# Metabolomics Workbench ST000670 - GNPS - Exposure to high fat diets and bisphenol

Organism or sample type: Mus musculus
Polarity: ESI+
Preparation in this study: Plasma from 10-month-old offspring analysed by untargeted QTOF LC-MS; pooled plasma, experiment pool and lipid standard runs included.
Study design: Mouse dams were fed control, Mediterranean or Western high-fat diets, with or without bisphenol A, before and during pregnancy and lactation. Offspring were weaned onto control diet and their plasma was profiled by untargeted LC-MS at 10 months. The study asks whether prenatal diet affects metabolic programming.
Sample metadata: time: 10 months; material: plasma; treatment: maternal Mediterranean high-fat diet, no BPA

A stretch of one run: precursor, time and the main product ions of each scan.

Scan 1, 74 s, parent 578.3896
mass      Int.
125.0001  38
184.0734  860
185.0770  147
520.3400  757
551.3314  159
566.3203  60
569.3419  999
578.3887  103

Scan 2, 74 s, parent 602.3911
mass      Int.
184.0735  232
520.3395  126
526.3298  38
544.3392  999
569.3416  48
602.3904  89

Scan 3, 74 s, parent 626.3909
mass      Int.
104.1080  33
184.0729  371
520.3398  35
526.3278  77
544.3385  971
550.3280  49
566.3139  30
568.3380  999
602.3942  72
626.3926  94

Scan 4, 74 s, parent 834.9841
mass      Int.
184.0733  143
526.3302  46
544.3380  405
550.3296  54
558.2962  35
566.3102  58
568.3388  999
582.2928  44
626.3274  283
626.3823  110

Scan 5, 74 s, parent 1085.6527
mass      Int.
184.0744  25
520.3411  109
542.3203  61
544.3387  130
566.3200  56
1063.6705 684
1085.6527 999

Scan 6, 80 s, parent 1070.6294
mass      Int.
184.0722  102
185.0760  38
528.3328  46
544.3373  730
545.3405  758
546.3427  261
568.3362  99
569.3406  102
1039.6664 27
1070.6270 999

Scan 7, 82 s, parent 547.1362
mass      Int.
104.1068  71
124.9992  72
184.0725  999
185.0753  218
186.0767  158
187.0794  31
526.3282  101
528.3354  34
529.3372  202
544.3364  103

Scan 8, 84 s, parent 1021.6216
mass      Int.
520.3389  999
523.3461  56
544.3381  220
1021.6233 513

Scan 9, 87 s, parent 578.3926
mass      Int.
184.0725  128
502.3280  55
518.3203  105
520.3391  999
522.3439  93
578.3905  86

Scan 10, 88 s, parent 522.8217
mass      Int.
104.1071  37
124.9997  77
184.0729  999
185.0745  54
186.0774  46
337.2736  42
502.3262  215
504.3331  50
520.3387  768

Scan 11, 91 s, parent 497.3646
mass      Int.
104.1075  36
124.9993  38
184.0732  999
185.0760  283
479.3320  124

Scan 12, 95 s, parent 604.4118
mass      Int.
133.0841  32
184.0728  65
415.2529  286
459.2434  39
518.3229  51
528.3408  34
546.3530  548
583.4433  36
600.4661  999

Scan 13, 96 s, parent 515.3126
mass      Int.
104.1066  105
124.9986  31
184.0726  378
185.0759  184
186.0773  118
313.2740  60
449.1936  32
478.2605  45
478.3279  141
480.3328  187
498.3444  999
515.3105  72

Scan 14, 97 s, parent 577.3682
mass      Int.
124.9984  17
184.0728  363
552.3432  125
570.3544  557
577.3709  999

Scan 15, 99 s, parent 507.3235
mass      Int.
104.1071  107
184.0726  296
185.0751  39
186.0770  48
313.2718  59
459.2476  411
478.3291  170
480.2903  42
481.3388  85
496.3388  999
497.3418  60
499.3459  846

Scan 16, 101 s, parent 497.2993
mass      Int.
86.0976   44
104.1079  222
105.1110  76
124.9998  76
184.0733  999
185.0761  364
314.2769  72
479.3330  551
495.7552  55

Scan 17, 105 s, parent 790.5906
mass      Int.
133.0854  26
177.1110  20
221.1372  7
547.3304  28
591.3572  112
746.5589  138
773.5584  12
788.0524  5
790.5872  999

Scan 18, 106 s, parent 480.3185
mass      Int.
308.2947  35
339.2887  854
426.3570  999
462.3000  77

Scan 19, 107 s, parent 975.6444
mass      Int.
496.3412  132
522.3549  999
635.3827  100
834.6139  929
975.6395  404

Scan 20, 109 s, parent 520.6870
mass      Int.
104.1071  62
184.0725  337
385.2927  143
429.3184  999
496.3407  31
502.3298  120
518.3160  35

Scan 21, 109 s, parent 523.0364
mass      Int.
86.0972   33
104.1080  183
105.1109  35
124.9998  64
184.0733  999
185.0760  166
504.3439  94
505.3483  308

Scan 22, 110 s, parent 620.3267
mass      Int.
104.1070  39
184.0726  210
475.2132  33
485.2645  118
501.2249  32
504.2727  55
544.3331  56
554.3609  81
560.3014  121
572.3695  954
620.3226  999

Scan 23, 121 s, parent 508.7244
mass      Int.
104.1064  102
124.9992  47
133.0853  67
177.1115  65
184.0725  193
239.1475  41
283.1739  697
465.3761  178
482.3585  738
482.4028  999

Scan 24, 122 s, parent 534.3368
mass      Int.
104.1074  26
124.9992  65
184.0732  772
327.2895  97
433.1524  134
433.2694  31
474.2655  53
475.2693  263
492.3443  172
510.3537  315
534.3411  999

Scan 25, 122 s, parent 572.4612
mass      Int.
89.0595   27
90.0635   11
133.0848  66
134.0889  29
135.0914  10
177.1111  37
178.1147  19
184.0732  66
285.1781  12
371.2243  55
372.2293  119
373.2305  154
490.2334  10
491.2369  34
512.2254  10
513.2875  46
531.1614  17
532.3640  32
533.2829  98
534.3431  36
550.2747  13
550.3117  221
550.3748  317
555.4377  63
570.6284  13
572.4614  999

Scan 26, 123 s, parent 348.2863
mass      Int.
79.0525   11
81.0718   23
113.0571  11
117.0693  14
132.0934  22
133.1051  15
147.1181  24
157.0987  16
201.1129  46
220.1234  58
235.1422  20
265.1373  11
295.1898  56
307.2689  174
313.2032  23
313.2382  23
331.2669  35
348.2862  999

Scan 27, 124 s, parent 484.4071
mass      Int.
89.0606   50
90.0633   11
133.0853  104
134.0890  46
135.0905  20
177.1117  41
178.1161  22
179.1183  20
195.1199  10
239.1546  9
240.1504  14
241.1509  11
283.1745  147
284.1785  267
285.1795  278
348.2886  41
466.3826  10
467.2935  8
467.3178  16
467.3846  153
484.4111  999

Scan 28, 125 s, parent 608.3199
mass      Int.
104.1066  24
433.2030  18
451.2120  18
463.2133  38
489.2298  31
492.2754  68
531.2742  159
531.3865  473
548.3019  79
608.3224  999

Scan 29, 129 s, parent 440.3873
mass      Int.
89.0596   57
133.0851  171
134.0892  60
135.0907  31
151.0958  44
177.1121  66
195.1220  72
239.1483  999
240.1495  223
241.1532  219
333.2463  32
405.3372  32
421.3515  453
423.3579  166
438.3762  817
440.3824  337

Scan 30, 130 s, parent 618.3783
mass      Int.
88.1127   264
531.2708  41
589.3253  353
618.3765  999

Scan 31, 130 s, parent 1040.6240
mass      Int.
509.3798  42
510.3531  999
553.2522  149
618.3752  389
1040.6200 184

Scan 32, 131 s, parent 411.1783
mass      Int.
133.0644  119
133.0838  201
151.0940  85
177.1110  173
195.1218  999
328.1776  73
346.1858  64
370.1867  66
377.2617  119
377.3232  692
394.3519  539
411.1773  201

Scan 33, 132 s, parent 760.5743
mass      Int.
133.0854  35
177.1110  26
221.1366  8
503.3034  54
536.3710  10
547.3315  135
716.5496  245
743.5526  15
760.5779  999

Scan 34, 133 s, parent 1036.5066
mass      Int.
119.0856  38
397.2006  55
531.2742  999
546.3502  38
547.2665  31
547.3442  130
548.3005  419
548.3580  39
760.5776  505
1036.5082 382

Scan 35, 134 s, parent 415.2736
mass      Int.
295.1937  30
313.2046  121
331.2150  159
373.2265  36
399.3074  999

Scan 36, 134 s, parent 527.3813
mass      Int.
184.0729  173
185.0762  109
186.0773  121
399.3087  31
443.3335  999
509.3644  35
510.1913  73
527.3779  669

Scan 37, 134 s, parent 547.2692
mass      Int.
146.9813  355
341.3044  389
342.3086  320
487.2786  527
488.2821  999
547.2654  92

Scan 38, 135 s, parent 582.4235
mass      Int.
184.0726  405
503.2502  140
524.3697  999
547.3533  52
562.3242  564
582.4221  107

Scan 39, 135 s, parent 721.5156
mass      Int.
177.1115  33
459.2772  327
613.3514  30
672.4146  61
672.5237  999

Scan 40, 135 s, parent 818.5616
mass      Int.
459.2806  33
506.2927  20
562.3217  33
672.5230  196
721.5065  504
818.5576  999
